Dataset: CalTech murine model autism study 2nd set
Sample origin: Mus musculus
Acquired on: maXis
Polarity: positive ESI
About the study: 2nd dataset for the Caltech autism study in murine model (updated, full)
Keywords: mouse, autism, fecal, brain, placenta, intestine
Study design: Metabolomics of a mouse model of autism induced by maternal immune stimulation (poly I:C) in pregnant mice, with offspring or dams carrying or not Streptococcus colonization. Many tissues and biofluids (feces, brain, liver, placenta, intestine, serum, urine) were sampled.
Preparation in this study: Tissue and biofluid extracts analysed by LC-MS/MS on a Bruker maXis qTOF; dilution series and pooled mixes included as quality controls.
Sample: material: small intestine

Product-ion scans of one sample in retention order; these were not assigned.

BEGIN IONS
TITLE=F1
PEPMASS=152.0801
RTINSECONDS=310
118.9700 757
128.9865 666
137.0553 999
138.0679 726
149.0072 757
152.0825 848
END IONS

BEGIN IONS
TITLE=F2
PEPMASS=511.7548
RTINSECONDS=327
123.1189 86
135.1208 178
203.1832 143
279.0333 125
280.0663 101
335.0287 176
388.3967 86
425.0866 132
440.8918 99
481.0890 205
491.2382 114
491.4715 114
491.7354 198
500.0840 125
500.2462 999
500.7458 599
501.2471 121
502.2555 84
END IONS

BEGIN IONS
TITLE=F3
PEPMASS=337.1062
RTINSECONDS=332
99.0793 141
132.0047 108
143.9950 146
180.1022 193
185.1003 141
197.1031 118
210.9392 122
235.1379 165
245.1512 127
247.0466 155
276.0134 113
296.9360 165
299.2018 132
317.2112 212
318.1577 221
318.2235 174
335.2406 160
337.1095 999
END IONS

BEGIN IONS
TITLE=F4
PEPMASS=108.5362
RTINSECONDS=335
80.0506 110
96.0107 169
98.5120 999
END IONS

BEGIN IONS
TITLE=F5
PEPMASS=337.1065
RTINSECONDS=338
107.0855 117
165.0936 94
174.9598 90
259.0754 106
276.9713 143
277.8210 98
280.9548 98
291.2150 132
291.7737 94
297.0955 109
298.9875 173
301.2232 106
307.8674 94
312.1780 136
324.1955 113
331.2151 204
335.2317 90
337.1038 999
END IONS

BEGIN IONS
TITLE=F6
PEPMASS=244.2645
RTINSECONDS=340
83.0232 79
125.0951 86
132.9676 40
133.9962 57
164.0455 140
185.1082 101
187.1262 90
198.0080 90
207.0788 119
215.1545 72
215.7841 75
223.1017 90
227.9493 144
244.2624 999
END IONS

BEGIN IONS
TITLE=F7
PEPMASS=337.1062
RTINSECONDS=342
112.9902 134
135.1210 146
140.0007 134
140.9470 92
190.9678 134
197.0036 134
203.0218 117
233.0436 125
238.9772 105
255.0170 100
258.0413 113
262.9257 100
264.9991 113
305.9764 117
306.9684 100
331.2237 217
335.2145 293
337.1074 999
END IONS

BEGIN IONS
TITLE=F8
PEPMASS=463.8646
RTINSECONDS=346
173.1343 82
355.7904 85
394.3119 248
409.8356 999
410.3336 880
410.8377 99
411.3383 94
418.8387 701
419.3370 446
419.8555 96
425.3513 90
427.8462 700
428.3426 419
428.8519 81
429.3478 94
436.8492 183
437.3454 96
462.3087 108
END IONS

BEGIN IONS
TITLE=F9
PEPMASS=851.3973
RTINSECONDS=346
437.1949 999
438.1973 253
439.2002 41
440.2085 21
808.0024 110
END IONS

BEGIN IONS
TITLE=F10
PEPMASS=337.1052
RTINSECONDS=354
148.0028 106
167.0221 106
181.0217 93
230.9291 90
233.0828 68
246.0049 126
247.0476 81
247.9082 110
259.9675 142
283.1163 71
285.0977 64
294.6779 77
306.6977 106
307.0337 77
314.8787 103
317.1368 100
335.2245 235
337.1044 999
END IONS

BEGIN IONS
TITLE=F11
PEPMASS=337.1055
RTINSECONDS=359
95.0122 106
95.0495 102
149.0092 114
212.9428 106
218.0383 106
234.9406 102
278.9427 127
281.1183 144
294.9211 123
304.0614 106
304.9496 161
305.8871 127
306.9658 119
309.0816 135
313.2227 110
317.0369 135
335.2195 533
337.1059 999
END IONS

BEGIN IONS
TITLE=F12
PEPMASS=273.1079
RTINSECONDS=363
117.0242 113
119.0857 136
120.0262 144
139.0335 485
148.0417 126
167.0320 98
169.0510 293
178.0510 159
203.0229 128
206.0678 999
209.0256 98
209.1228 126
216.0874 110
227.0867 164
236.0900 311
245.0928 134
254.1062 159
273.1078 226
END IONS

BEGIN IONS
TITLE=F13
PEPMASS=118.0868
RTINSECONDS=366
91.0525 27
118.0860 999
END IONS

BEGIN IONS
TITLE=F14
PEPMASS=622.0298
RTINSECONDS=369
212.9831 33
258.9811 34
332.9486 32
333.9492 54
335.0292 33
362.8764 36
383.9446 44
413.9738 49
415.9766 51
439.5020 32
453.7065 35
456.9878 36
475.9984 47
477.9948 77
508.9963 34
540.0045 96
566.0159 37
622.0280 999
END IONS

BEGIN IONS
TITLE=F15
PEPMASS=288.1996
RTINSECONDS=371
78.0168 32
80.1016 42
81.0698 30
107.0755 33
115.0380 31
184.1543 30
184.2096 77
200.1611 42
208.8335 51
236.0951 34
240.9911 65
242.1981 107
243.2026 33
245.7638 33
256.0085 33
271.1760 140
286.3130 39
288.1975 999
END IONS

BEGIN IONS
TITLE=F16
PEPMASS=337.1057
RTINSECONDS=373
83.0796 198
156.8887 218
186.0300 212
195.0066 192
202.9975 231
215.0522 146
230.0055 146
236.9169 132
240.9724 126
244.9031 218
260.0034 212
284.0604 231
290.9230 132
296.9852 165
317.1991 185
335.1596 317
335.2183 999
337.1049 820
END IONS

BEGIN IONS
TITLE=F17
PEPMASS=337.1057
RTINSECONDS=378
112.1142 56
136.9314 61
149.0067 64
167.1041 56
175.9858 78
196.9632 67
231.9549 95
240.9570 83
252.9609 72
253.9926 81
258.9606 58
281.0207 92
300.9205 103
313.9411 58
319.1307 145
335.2210 429
335.2689 97
337.1071 999
END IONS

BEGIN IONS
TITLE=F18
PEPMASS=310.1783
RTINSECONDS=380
85.1006 78
107.0944 114
183.1196 88
193.0356 91
193.0652 78
206.9765 94
219.9986 88
224.9388 104
233.9999 81
244.1221 117
249.0714 78
265.2437 107
266.0428 81
270.0915 81
277.0512 94
277.0728 97
278.1631 91
310.1758 999
END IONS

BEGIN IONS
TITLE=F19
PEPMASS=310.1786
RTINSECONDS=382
109.1024 43
137.0610 99
148.0052 74
189.1091 77
212.9130 62
230.9817 105
237.0277 62
241.1927 49
243.1914 74
248.7672 43
262.1510 80
265.1382 71
266.1053 55
279.1536 133
282.1404 133
286.2483 62
304.8909 68
310.1823 999
END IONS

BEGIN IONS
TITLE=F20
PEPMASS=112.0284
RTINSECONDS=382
75.0102 406
92.9493 453
97.0290 702
98.0066 999
99.0184 562
100.0147 562
112.0285 500
END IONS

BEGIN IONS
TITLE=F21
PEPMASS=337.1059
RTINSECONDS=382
119.0833 81
132.9288 69
149.0170 81
166.0937 81
175.9847 125
197.0631 97
219.0721 78
222.9337 91
266.3362 75
275.9123 88
279.1190 69
290.8123 69
313.2171 128
318.2127 69
329.7481 106
335.1142 72
335.2192 748
337.1060 999
END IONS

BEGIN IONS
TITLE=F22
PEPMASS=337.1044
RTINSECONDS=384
86.9761 71
147.0759 129
149.0177 85
151.0699 108
154.9426 102
206.9888 81
222.8737 81
228.9827 78
232.0034 102
258.0836 129
263.1162 85
263.9026 81
272.2103 88
303.2263 85
307.1184 78
319.2253 176
335.2297 376
337.1053 999
END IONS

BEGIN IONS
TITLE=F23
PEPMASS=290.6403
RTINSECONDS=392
104.1073 999
116.9829 324
124.9986 324
151.0941 324
162.9497 363
172.9544 519
184.0751 415
194.0239 389
197.0516 376
225.0774 285
228.2000 454
228.9820 675
241.1102 324
242.0059 402
250.0030 324
257.0143 285
275.9265 311
279.0400 441
END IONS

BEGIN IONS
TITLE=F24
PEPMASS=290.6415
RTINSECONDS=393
86.0973 510
105.0760 591
107.0727 530
136.9317 999
163.0229 449
169.0539 652
179.9808 510
184.0661 510
196.8786 428
223.0427 612
224.9324 469
225.7817 489
230.9727 591
233.2223 612
237.0276 489
271.0930 428
283.9879 489
288.9796 428
END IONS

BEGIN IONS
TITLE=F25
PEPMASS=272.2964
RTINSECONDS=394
131.0077 79
136.9364 39
139.0325 83
148.0021 49
148.9526 42
161.0155 69
175.1551 83
179.0723 67
183.9769 53
210.0963 30
230.9111 39
232.9282 37
235.2292 86
236.0914 86
251.0629 35
254.2830 69
263.1984 37
272.2971 999
END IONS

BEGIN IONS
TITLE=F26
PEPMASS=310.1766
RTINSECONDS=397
126.0847 86
134.1059 74
144.9712 82
154.9461 131
158.9451 94
165.1268 90
182.9334 82
184.0731 102
186.9965 102
193.1498 74
260.9692 115
266.0937 111
267.1428 127
272.9489 94
276.1355 143
303.1437 70
306.9454 86
310.1762 999
END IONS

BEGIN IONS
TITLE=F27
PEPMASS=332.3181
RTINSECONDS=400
85.0987 82
86.0610 88
86.0955 88
122.0832 74
148.0427 99
162.9465 60
192.9837 60
201.0176 68
245.0158 79
259.0026 85
265.9344 66
285.0295 63
289.0381 74
300.0761 85
300.9940 60
309.0022 57
330.1225 79
332.3143 999
END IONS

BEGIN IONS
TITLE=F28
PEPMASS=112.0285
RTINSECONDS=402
88.0265 406
89.0026 260
89.0278 171
93.0191 634
97.0094 552
97.0296 162
98.0039 260
103.8473 146
106.0171 284
107.0126 219
109.0378 325
112.0269 999
END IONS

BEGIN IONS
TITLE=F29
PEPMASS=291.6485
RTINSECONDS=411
86.0983 412
88.0383 251
115.0740 230
125.0004 203
136.9309 398
154.9468 238
181.0285 314
184.0763 999
185.0722 321
193.1316 238
210.0887 217
237.2201 210
240.0955 363
247.0996 210
253.1093 203
277.1000 265
283.0647 251
283.1457 203
END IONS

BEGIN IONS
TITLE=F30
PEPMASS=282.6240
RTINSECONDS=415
81.0691 697
85.0984 697
127.1110 604
141.0302 720
144.0958 651
147.1198 627
184.9612 953
213.2045 558
215.0592 790
217.9579 604
228.9849 720
231.1087 743
246.9924 581
250.1252 906
257.1030 651
265.2556 999
268.0229 627
279.0878 767
END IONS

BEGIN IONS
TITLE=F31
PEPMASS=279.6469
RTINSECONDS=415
86.0937 339
104.1082 999
112.9906 374
118.9213 707
136.9337 368
158.0390 315
167.0473 514
170.9070 240
180.9571 356
184.0731 923
190.9605 257
210.9669 321
216.9770 234
228.9751 275
240.1068 368
252.1339 275
258.0414 456
271.1423 403
END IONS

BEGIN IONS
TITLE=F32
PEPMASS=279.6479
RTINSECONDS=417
81.0684 191
86.0948 267
104.1067 836
112.9901 284
118.9210 212
125.0004 185
131.0014 337
136.9307 187
167.0474 201
169.0491 201
172.9529 153
180.9585 172
181.0245 153
184.0724 999
210.9657 163
224.1057 148
228.9772 191
240.0997 490
END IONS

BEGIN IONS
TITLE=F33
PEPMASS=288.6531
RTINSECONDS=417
81.0688 349
104.1101 657
116.9642 221
125.0020 282
132.9952 295
136.9302 396
184.0752 999
214.9444 322
216.9793 228
240.1034 717
240.9553 235
241.1028 329
249.0662 248
251.1236 235
256.0015 275
258.0537 228
270.9731 235
274.0143 322
END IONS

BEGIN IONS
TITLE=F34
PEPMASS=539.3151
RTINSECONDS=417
86.0977 83
104.1072 677
124.9992 96
146.9822 77
184.0738 801
198.9681 26
258.1069 31
337.2055 50
337.2762 85
371.1829 26
473.2028 65
483.1849 31
483.2491 788
484.2504 144
502.3317 91
509.7704 27
526.3335 42
539.3145 999
END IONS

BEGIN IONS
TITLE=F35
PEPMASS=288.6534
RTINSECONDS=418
84.0851 213
86.0967 342
104.1061 380
136.9305 245
140.9922 239
162.9496 245
172.9519 206
176.9687 206
184.0774 999
223.0744 374
223.9907 226
228.9791 251
237.9932 251
240.0978 883
246.8133 232
256.0048 496
263.2755 245
282.1168 219
END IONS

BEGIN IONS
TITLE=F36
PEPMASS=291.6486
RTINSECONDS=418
79.0549 299
86.0990 141
104.1081 361
112.9933 185
118.9238 286
119.0069 150
125.0011 269
149.0112 189
180.9580 216
184.0729 999
198.9693 370
216.9775 339
228.9780 361
232.9608 167
238.0694 145
241.0988 158
255.1306 326
256.0985 141
END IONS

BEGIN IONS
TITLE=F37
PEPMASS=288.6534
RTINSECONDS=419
83.0901 535
131.0011 767
144.9966 660
146.9926 482
154.9417 963
170.0418 571
180.9450 535
184.0732 696
197.9758 500
198.9653 553
213.0479 624
213.9947 500
240.9330 553
246.2746 518
246.9971 518
256.0075 999
268.9027 500
276.1104 660
END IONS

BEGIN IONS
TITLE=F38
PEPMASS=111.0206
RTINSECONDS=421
87.0018 987
96.0135 710
97.0105 349
99.0138 999
100.0168 421
107.0136 229
END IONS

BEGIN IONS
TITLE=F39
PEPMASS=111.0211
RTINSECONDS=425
87.0040 588
88.0050 558
93.0213 426
96.0126 602
97.0097 455
99.0042 470
99.1094 250
105.0139 999
106.0102 911
END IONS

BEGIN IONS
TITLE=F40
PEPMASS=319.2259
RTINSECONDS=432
86.0954 46
96.0882 56
131.0001 56
133.1023 60
133.1253 49
153.0398 46
159.8885 74
181.0306 53
210.9655 60
233.1972 74
251.9023 51
271.2460 58
299.1662 63
299.2159 74
301.2168 130
317.2053 67
317.2318 76
319.2279 999
END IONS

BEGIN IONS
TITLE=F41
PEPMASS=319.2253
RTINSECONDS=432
79.0501 69
95.0837 56
149.0152 58
154.9410 52
199.9427 50
213.2402 61
240.1059 61
246.9227 81
271.8644 67
274.1183 65
277.1618 79
297.1625 56
301.2189 219
302.2182 77
314.0386 73
317.2148 163
317.3260 146
319.2249 999
END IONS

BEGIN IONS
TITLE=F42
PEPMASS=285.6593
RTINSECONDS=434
104.1058 607
130.9953 372
148.1147 519
167.0426 323
172.9520 529
180.9607 558
184.0725 313
198.9647 617
228.9731 460
231.0787 362
234.1197 284
234.9901 284
238.1072 274
244.0296 480
267.7895 313
276.8401 362
277.1522 999
282.9612 284
END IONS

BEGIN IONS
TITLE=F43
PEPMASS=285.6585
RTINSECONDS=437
130.0274 417
148.1179 594
176.0940 367
190.9660 354
192.9585 278
218.1209 519
241.1118 443
243.1148 316
245.8814 379
248.9359 316
258.8841 303
261.0848 506
267.8131 405
268.1482 417
268.3050 999
275.8543 291
276.0496 316
276.8495 455
END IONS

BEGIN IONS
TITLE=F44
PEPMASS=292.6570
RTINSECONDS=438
81.0708 482
93.0747 660
104.1066 892
105.0719 589
118.9234 535
119.0829 553
131.0026 749
158.1727 571
167.0523 571
180.9598 999
184.0757 767
185.0786 500
237.1433 606
252.1912 660
254.1144 535
264.0611 981
270.0079 518
284.1479 589
END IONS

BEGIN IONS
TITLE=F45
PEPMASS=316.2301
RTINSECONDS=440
76.0195 68
116.0551 68
121.0991 80
127.9757 57
149.0613 144
199.1416 59
210.9378 71
212.2388 173
239.2306 78
256.0004 64
267.1032 73
270.2214 110
271.2064 57
277.1510 57
284.9563 82
299.2074 68
314.1648 59
316.2341 999
END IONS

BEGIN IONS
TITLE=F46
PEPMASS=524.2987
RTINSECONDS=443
88.0392 158
106.0516 247
124.9984 55
155.0090 73
184.0732 999
185.0778 63
260.0542 58
265.2544 117
339.2900 949
340.2931 350
352.2827 77
419.2549 186
475.2168 78
479.2776 78
506.2908 223
507.2960 83
522.3568 535
524.2941 541
END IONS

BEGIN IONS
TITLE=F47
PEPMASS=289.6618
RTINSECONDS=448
135.1243 299
165.0250 273
174.0334 290
181.0260 580
184.0755 785
190.9624 248
192.9812 239
199.0755 299
214.9453 341
219.1367 256
225.0900 273
240.0429 248
240.1027 999
247.2397 384
260.1015 273
274.0065 632
281.1613 307
288.1433 692
END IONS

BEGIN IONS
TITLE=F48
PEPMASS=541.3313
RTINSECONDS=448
86.0982 75
104.1078 555
146.9837 119
184.0778 88
240.1032 70
258.0502 29
333.6555 37
339.2229 51
339.2924 170
340.2929 74
485.2657 762
486.2687 137
504.3497 114
505.3598 36
507.5056 30
510.0040 29
522.3658 39
541.3334 999
END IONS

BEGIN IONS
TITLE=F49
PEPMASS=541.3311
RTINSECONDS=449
86.0955 60
104.1068 502
105.1108 31
146.9799 89
154.9449 27
162.9458 32
184.0753 110
198.9681 25
216.9803 38
339.2179 61
339.2927 148
475.2142 64
485.2644 725
486.2664 96
504.2833 41
504.3469 67
505.3466 34
541.3309 999
END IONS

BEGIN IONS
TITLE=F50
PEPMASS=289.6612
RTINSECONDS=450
95.0866 999
104.1066 698
139.0341 383
158.9865 383
172.9540 616
180.9083 369
188.9268 369
196.9268 575
211.0576 506
211.1479 369
238.9539 547
240.1021 793
241.0931 821
254.9598 411
255.9749 588
256.0272 520
272.9727 369
279.1405 547
END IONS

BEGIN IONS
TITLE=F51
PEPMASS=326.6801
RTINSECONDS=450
112.9940 150
131.0034 130
149.0138 212
167.0193 224
184.0771 456
190.9713 145
228.9757 126
240.0998 134
258.0394 165
258.1552 130
272.1505 126
281.1584 319
285.2805 153
288.0188 169
289.9437 165
290.1307 145
290.1626 999
326.6801 346
END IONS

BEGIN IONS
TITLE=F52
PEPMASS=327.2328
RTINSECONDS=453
135.1201 81
145.1032 100
147.1183 122
173.1323 103
175.1494 119
184.0770 89
192.0623 95
197.1363 92
199.1499 127
213.1667 133
217.1234 95
217.1954 84
281.1523 108
291.1682 87
309.2221 173
310.2361 89
325.2733 100
327.2335 999
END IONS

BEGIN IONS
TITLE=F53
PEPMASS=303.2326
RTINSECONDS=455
81.0707 110
91.0557 155
93.0678 144
105.0746 113
106.0775 120
109.1035 130
117.0672 141
145.1030 172
163.0189 110
167.1142 113
181.9852 141
187.1130 144
193.1217 161
219.1423 113
266.0329 127
285.2126 113
290.1587 155
303.2345 999
END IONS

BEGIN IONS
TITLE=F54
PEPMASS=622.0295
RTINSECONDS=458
109.8631 58
245.9336 86
269.9403 53
289.9450 58
305.9612 68
384.2514 50
393.9733 55
415.9681 47
455.9847 58
475.9906 75
477.0104 52
477.9973 106
490.3445 55
506.7226 50
540.0150 71
557.9987 68
618.3091 49
622.0293 999
END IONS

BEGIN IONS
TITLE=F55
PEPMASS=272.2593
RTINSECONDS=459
85.0650 114
95.0860 140
97.0999 131
116.0827 131
163.0083 140
170.1063 140
172.9549 224
192.9523 114
217.1955 114
224.1762 178
235.2131 237
248.9871 114
249.9975 127
252.1272 144
253.2203 267
255.2358 174
257.1248 127
272.2613 999
END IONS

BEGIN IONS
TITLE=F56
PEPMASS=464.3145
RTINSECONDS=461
96.0907 67
140.0715 47
203.9485 44
254.2670 47
285.0658 53
292.3024 377
293.3048 64
310.3047 99
311.3282 53
321.6875 63
341.1925 58
351.1932 48
353.2042 76
354.6860 47
403.0261 55
423.4586 47
446.3085 75
464.3116 999
END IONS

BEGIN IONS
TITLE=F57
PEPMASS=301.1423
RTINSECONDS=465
81.0692 153
148.9865 57
178.0831 62
198.1583 81
221.2296 65
232.7417 65
232.9474 60
238.8344 79
242.2876 67
245.0796 65
247.9979 77
254.2513 129
282.2460 60
291.2681 62
293.1646 79
296.9709 60
297.0642 65
301.1406 999
END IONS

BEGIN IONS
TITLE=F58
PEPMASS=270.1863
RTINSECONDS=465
169.0888 34
172.1110 110
176.9997 34
184.1119 221
185.1227 98
200.1414 72
214.1577 139
226.1183 57
231.2897 57
242.1923 518
243.2005 61
244.2630 130
254.0621 48
254.9520 39
258.9780 39
260.1591 50
268.2998 43
270.1877 999
END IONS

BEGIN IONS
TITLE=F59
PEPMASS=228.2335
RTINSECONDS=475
80.9504 132
115.0366 95
117.9819 70
119.0498 132
119.9733 87
136.9932 95
144.9935 128
163.9672 78
165.0942 136
181.9839 78
182.9546 165
186.9569 219
188.9436 70
191.0349 50
201.1030 132
204.9656 124
220.0600 78
228.2332 999
END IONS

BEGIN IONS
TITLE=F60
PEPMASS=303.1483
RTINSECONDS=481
88.0380 895
106.0496 272
118.9223 234
136.9324 279
154.9436 999
172.9506 675
190.9643 678
192.9593 162
210.9692 367
211.2048 214
228.9740 503
240.0977 402
247.9857 162
283.1396 415
291.8727 178
292.1438 457
299.6736 337
303.1484 214
END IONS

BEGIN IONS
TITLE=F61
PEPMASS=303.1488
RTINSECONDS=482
88.0392 999
106.0456 218
118.9187 363
136.9329 664
154.9429 723
172.9504 524
190.9644 619
210.9696 516
228.9813 592
246.9884 218
270.1433 402
279.1537 533
283.1322 399
286.0024 151
288.1481 156
290.1550 179
292.1434 631
301.1451 145
END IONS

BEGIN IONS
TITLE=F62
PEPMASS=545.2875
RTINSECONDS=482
154.9420 230
208.0034 212
228.9779 220
341.3052 831
342.3097 205
421.2622 187
443.2596 296
461.2708 999
462.2737 238
477.2308 666
495.2405 435
496.2444 168
501.7375 172
512.5995 168
526.3232 179
526.5000 234
542.7689 223
545.2947 772
END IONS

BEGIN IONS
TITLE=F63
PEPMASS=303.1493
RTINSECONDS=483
88.0387 389
118.9206 206
136.9318 497
154.9456 455
172.9547 999
190.9632 181
192.9607 128
199.1695 102
210.9688 345
228.9794 371
246.9900 270
269.8871 93
270.1494 363
272.0240 90
279.1549 300
283.1320 142
288.1606 192
292.1433 300
END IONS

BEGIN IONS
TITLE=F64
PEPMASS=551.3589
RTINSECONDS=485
104.1070 12
156.0789 24
207.9995 33
279.1544 11
341.3054 76
459.5610 11
461.2627 72
462.2631 21
465.2523 12
489.1370 11
505.1833 11
525.9954 13
526.9965 24
528.2462 11
548.2213 11
548.2985 212
549.2974 65
551.3553 999
END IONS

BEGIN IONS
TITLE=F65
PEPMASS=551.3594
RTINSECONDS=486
120.9670 28
267.1598 16
287.1509 19
297.2345 17
341.3055 47
372.2245 21
372.7487 21
443.2547 17
461.2684 77
462.2747 25
465.2475 25
489.4329 21
494.2006 16
528.5143 19
528.9927 20
548.2966 270
549.3021 56
551.3571 999
END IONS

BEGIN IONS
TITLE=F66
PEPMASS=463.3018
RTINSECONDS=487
138.9768 10
156.0790 18
183.0421 108
199.0900 17
215.0900 23
245.2263 22
263.2409 19
270.9960 13
284.9182 11
333.1589 14
337.2726 45
338.2722 14
353.2641 14
353.8354 12
367.1325 11
391.2816 11
443.1053 11
463.3032 999
END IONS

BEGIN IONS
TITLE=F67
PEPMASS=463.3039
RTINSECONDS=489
154.9727 32
155.0105 85
183.0413 215
184.0745 38
213.0757 54
231.9290 32
258.1170 43
258.9926 36
328.9735 36
333.1535 36
337.2200 41
337.2758 86
338.1669 32
338.2883 33
390.1522 39
441.7459 33
452.3151 36
463.3038 999
END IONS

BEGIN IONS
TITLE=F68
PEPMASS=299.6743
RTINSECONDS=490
85.1010 134
97.1048 173
136.9356 143
137.0076 168
154.9436 213
161.9850 183
167.0459 158
184.0718 415
198.9714 143
215.9361 183
239.2365 134
280.2036 139
281.2343 193
281.8623 134
285.2403 223
290.8546 178
291.1678 999
299.6722 955
END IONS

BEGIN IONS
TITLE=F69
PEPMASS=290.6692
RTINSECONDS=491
104.1054 207
107.0872 254
121.0798 236
122.9148 254
130.9891 236
131.0029 217
136.9303 236
184.0739 999
205.0935 320
219.9203 198
220.9697 207
240.0333 217
240.0798 198
250.1749 198
267.0915 245
267.9562 349
280.3447 349
289.1509 217
END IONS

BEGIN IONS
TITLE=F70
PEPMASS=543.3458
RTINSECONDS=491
86.0965 60
104.1064 680
146.9816 83
162.9483 51
180.9614 43
184.0735 92
198.9709 37
228.9800 36
341.3048 98
465.2220 40
477.2309 59
487.2261 59
487.2801 999
488.2824 170
506.3615 78
507.3648 44
514.3075 39
543.3472 829
END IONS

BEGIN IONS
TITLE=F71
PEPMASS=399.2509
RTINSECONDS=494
95.0852 36
119.0882 34
125.0464 34
129.0881 39
135.0823 36
140.0683 31
173.0103 34
196.0935 36
284.1526 32
291.1808 36
305.9391 29
334.0971 46
340.2148 31
372.2450 67
373.2449 55
397.2483 45
397.3182 49
399.2516 999
END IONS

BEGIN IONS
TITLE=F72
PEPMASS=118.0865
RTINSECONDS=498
94.9465 38
118.0864 999
END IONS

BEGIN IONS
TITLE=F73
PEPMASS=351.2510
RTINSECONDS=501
91.0504 65
109.1032 130
149.0120 58
151.1021 93
193.1147 70
205.1161 60
206.9009 63
240.1563 67
243.2111 188
261.2177 74
261.2368 72
276.9266 74
291.2371 58
317.0889 77
317.1156 77
333.1911 81
349.1815 553
351.2489 999
END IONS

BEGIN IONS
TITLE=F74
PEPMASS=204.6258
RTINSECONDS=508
81.0688 62
111.1161 116
112.0284 62
112.9907 78
119.0004 78
121.1033 87
131.0011 348
146.0767 58
149.0127 702
149.1336 62
166.9980 78
167.0227 550
172.0256 76
178.0746 76
184.1061 85
185.0332 81
193.1172 999
202.1251 262
END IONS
